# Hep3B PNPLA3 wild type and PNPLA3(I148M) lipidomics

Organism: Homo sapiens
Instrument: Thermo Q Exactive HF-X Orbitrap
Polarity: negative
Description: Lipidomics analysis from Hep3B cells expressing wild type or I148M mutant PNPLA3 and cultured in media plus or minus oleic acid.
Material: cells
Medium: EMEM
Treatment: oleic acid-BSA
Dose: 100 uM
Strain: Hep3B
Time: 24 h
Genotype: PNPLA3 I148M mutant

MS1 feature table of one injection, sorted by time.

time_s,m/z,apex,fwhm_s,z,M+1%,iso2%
564,788.5232,6.1e4,7,-,-,-
565,839.5055,2.7e5,7,1,46,13
565,836.5454,1.8e5,14,1,51,-
565,689.4953,1.3e5,21,-,-,-
565,916.5322,1.1e5,16,1,71,-
565,250.9644,5.3e4,16,-,-,-
565,901.4751,4.7e4,17,-,-,-
565,748.6162,4.2e4,10,-,-,-
565,730.4669,4.0e4,7,-,-,-
565,1086.6786,9.0e4,8,1,62,-
565,975.4785,5.5e4,4,-,-,-
566,804.5732,4.2e4,10,-,-,-
567,754.5035,1.2e5,8,1,49,-
567,763.5027,1.1e5,13,-,-,-
567,696.5431,5.7e4,6,-,-,-
568,792.5396,7.1e4,15,-,-,-
568,866.5171,7.1e4,14,-,-,-
568,1014.4474,5.9e4,9,-,-,-
568,387.1023,4.7e4,24,-,-,-
568,731.4864,4.5e4,15,-,-,-
568,953.4804,4.4e4,16,-,-,-
568,690.5002,4.3e4,12,-,-,-
568,1082.4319,4.2e4,6,-,-,-
569,688.4921,3.1e5,17,-,-,-
569,946.4583,6.7e4,17,-,-,-
569,756.4815,5.2e4,25,-,-,-
569,924.5754,4.9e4,6,-,-,-
569,1020.4629,4.6e4,13,-,-,-
569,218.8773,4.5e4,14,-,-,-
569,359.0707,4.5e4,5,-,-,-
570,771.5642,1.5e5,8,1,43,-
570,401.0825,4.8e4,14,-,-,-
571,816.5010,3.9e5,16,1,56,14
571,884.4882,1.5e5,14,1,53,-
571,369.3372,7.9e4,6,-,-,-
571,280.9829,5.6e4,20,-,-,-
572,975.5220,9.3e4,6,1,82,-
572,540.4631,6.1e4,8,-,-,-
573,608.4509,1.3e5,8,1,30,-
573,952.4752,7.7e4,14,-,-,-
573,680.4666,6.6e4,8,-,-,-
573,748.5765,5.1e4,7,-,-,-
574,722.5531,1.4e5,13,1,36,-
574,834.5370,8.9e4,6,-,-,-
574,878.4714,7.5e4,14,-,-,-
574,706.4662,2.6e5,10,1,46,-
574,828.4795,2.1e5,9,1,46,20
574,896.4678,9.0e4,12,1,56,-
574,818.5549,7.4e4,14,-,-,-
574,890.4482,5.7e4,13,-,-,-
575,964.4542,4.5e4,5,-,-,-
576,721.5504,3.2e5,12,-,-,-
576,564.4032,2.7e5,7,1,41,-
576,733.5034,1.5e5,6,1,59,-
576,869.5188,1.2e5,6,1,27,-
576,652.4556,8.2e4,12,-,-,-
576,786.5316,7.5e4,6,-,-,-
576,847.5462,4.9e4,17,-,-,-
577,660.4610,3.6e5,15,1,44,-
577,892.5999,6.9e4,10,-,-,-
577,966.5835,4.1e4,4,-,-,-
578,874.5604,2.2e5,15,1,76,28
578,304.9138,4.6e4,29,-,-,-
579,910.5041,1.4e5,18,-,-,-
579,935.5871,7.3e4,6,1,38,-
579,730.5035,5.6e4,10,-,-,-
580,978.4915,7.9e4,15,-,-,-
581,728.6029,5.2e4,12,-,-,-
581,1019.2221,5.1e4,10,-,-,-
582,951.2342,1.3e5,6,1,94,62
582,972.4755,6.1e4,11,-,-,-
582,223.0277,4.8e4,4,-,-,-
583,854.4961,1.9e5,8,1,44,-
583,922.4827,5.4e4,11,-,-,-
583,329.2332,5.0e4,18,-,-,-
583,409.3109,4.1e4,7,-,-,-
583,1562.0371,6.4e4,8,-,-,-
584,780.5170,1.8e5,8,1,44,-
584,1225.7422,1.6e5,10,1,86,-
584,1038.6575,5.5e4,9,-,-,-
585,925.5059,4.1e5,5,1,59,24
585,714.5076,4.1e5,24,-,-,-
585,573.4158,2.0e5,8,1,47,-
585,993.4920,1.3e5,4,-,-,-
585,775.6160,9.0e4,17,-,-,-
585,987.4760,7.8e4,4,-,-,-
585,1587.0482,7.5e4,4,1,117,-
585,311.2224,5.8e4,5,-,-,-
585,295.2275,5.7e4,11,-,-,-
585,474.2855,5.6e4,4,-,-,-
585,839.6182,5.3e4,17,-,-,-
585,271.2278,5.1e4,14,-,-,-
585,771.5740,4.9e4,3,-,-,-
585,743.6335,4.8e4,15,-,-,-
586,793.5031,2.0e5,5,1,54,-
586,1339.7334,1.8e5,6,1,60,-
586,893.5348,7.3e4,12,-,-,-
586,825.5935,6.9e4,12,-,-,-
586,872.4657,6.3e4,4,-,-,-
586,203.0596,5.9e4,30,-,-,-
586,825.5018,4.4e4,9,-,-,-
587,888.5081,7.1e4,8,-,-,-
587,774.9250,6.9e4,9,-,-,-
587,745.5094,5.7e4,8,-,-,-
587,960.5191,5.0e4,12,-,-,-
588,214.3978,1.6e5,9,-,-,-
588,765.5764,8.9e4,10,-,-,-
588,904.4871,7.2e4,21,-,-,-
588,356.1439,5.1e4,21,-,-,-
590,344.9789,9.3e4,22,-,-,-
591,764.5239,2.0e5,8,1,65,-
591,901.5058,1.2e5,10,-,-,-
591,715.5110,1.9e5,14,-,-,-
591,1572.0819,1.3e5,7,1,67,-
591,210.8835,8.8e4,11,-,-,-
591,212.8814,7.2e4,14,-,-,-
592,214.3936,2.4e5,16,-,-,-
592,299.9189,2.3e5,20,-,-,-
592,875.9319,2.2e5,5,-,-,-
592,891.2366,2.1e5,5,-,-,-
592,1613.0609,1.9e5,8,1,125,73
592,884.4353,1.8e5,6,-,-,-
592,1790.0518,1.7e5,4,1,99,-
592,1087.4942,1.6e5,8,-,-,-
592,883.0642,1.5e5,6,-,-,-
592,860.5893,1.3e5,11,1,39,-
592,892.2546,1.2e5,4,-,-,-
592,1081.4786,1.2e5,8,1,59,-
592,935.5483,1.1e5,5,-,-,-
592,876.9205,1.1e5,4,-,-,-
592,220.8833,9.9e4,6,-,-,-
592,220.8893,8.9e4,7,-,-,-
592,1859.0406,7.7e4,4,-,-,-
592,221.1346,7.5e4,5,-,-,-
592,211.0971,6.4e4,28,-,-,-
593,762.6001,4.1e5,13,1,55,19
593,1019.5079,3.5e5,7,1,46,26
593,1013.4914,2.7e5,7,1,63,-
593,473.2823,2.0e5,16,1,41,-
593,968.5045,8.3e4,4,-,-,-
593,216.8791,6.8e4,12,-,-,-
593,728.6031,6.7e4,11,-,-,-
593,743.6334,5.8e4,28,-,-,-
594,425.3998,1.4e5,16,-,-,-
594,840.6211,5.8e4,14,-,-,-
595,922.6110,1.5e5,12,1,61,-
595,900.5758,9.3e4,22,-,-,-
595,1088.4981,9.0e4,6,-,-,-
595,736.5864,7.2e4,18,-,-,-
595,839.6177,6.5e4,8,-,-,-
596,756.5183,7.7e4,7,-,-,-
597,836.5420,2.3e5,18,1,60,-
597,804.4775,1.9e5,9,1,61,-
597,846.5277,6.6e4,14,-,-,-
597,771.5739,6.0e4,18,-,-,-
597,816.5017,5.8e4,5,-,-,-
597,788.5133,5.7e4,5,-,-,-
597,596.4897,4.6e4,5,-,-,-
598,718.4820,3.4e5,7,-,-,-
598,754.4645,1.8e5,7,1,48,-
598,664.4771,1.2e5,5,-,-,-
598,822.4516,8.3e4,5,-,-,-
598,723.5018,5.8e4,21,-,-,-
598,710.4772,4.3e4,5,-,-,-
599,763.5615,1.9e5,8,1,53,-
599,850.4861,7.5e4,7,1,54,-
599,775.6167,5.6e4,7,-,-,-
600,384.9353,4.5e4,11,-,-,-
600,868.5318,1.5e5,14,1,63,-
600,300.0964,7.3e4,27,-,-,-
601,1297.7624,1.2e5,11,1,70,-
601,936.5183,5.9e4,11,-,-,-
601,848.4668,5.0e4,11,-,-,-
601,749.5710,4.5e4,6,-,-,-
602,740.5240,9.7e4,16,-,-,-
602,927.5226,7.3e4,6,-,-,-
602,239.0921,6.3e4,10,-,-,-
602,676.4922,5.0e4,11,-,-,-
603,748.4875,3.4e5,5,1,51,-
603,730.5477,2.0e5,9,1,43,-
603,898.4826,1.8e5,8,1,37,-
603,876.4998,1.1e5,10,1,49,-
603,529.3896,9.8e4,6,-,-,-
603,960.4543,7.3e4,6,-,-,-
603,595.3251,4.1e4,11,-,-,-
603,310.9309,4.1e4,7,-,-,-
604,830.4948,3.9e5,8,1,51,-
604,759.5616,2.9e5,14,1,55,17
604,862.5582,2.0e5,12,1,45,-
604,244.9851,1.3e5,164,-,-,-
604,780.4798,1.2e5,11,-,-,-
604,1110.6909,8.4e4,12,1,56,-
604,892.4672,7.8e4,7,-,-,-
604,716.6149,4.5e4,11,-,-,-
605,785.5363,2.4e5,8,1,47,-
605,813.4906,1.1e5,15,-,-,-
605,826.4823,7.6e4,6,-,-,-
605,1538.0425,5.0e4,7,-,-,-
605,1588.0564,4.8e4,9,1,155,-
605,681.6145,4.3e4,6,-,-,-
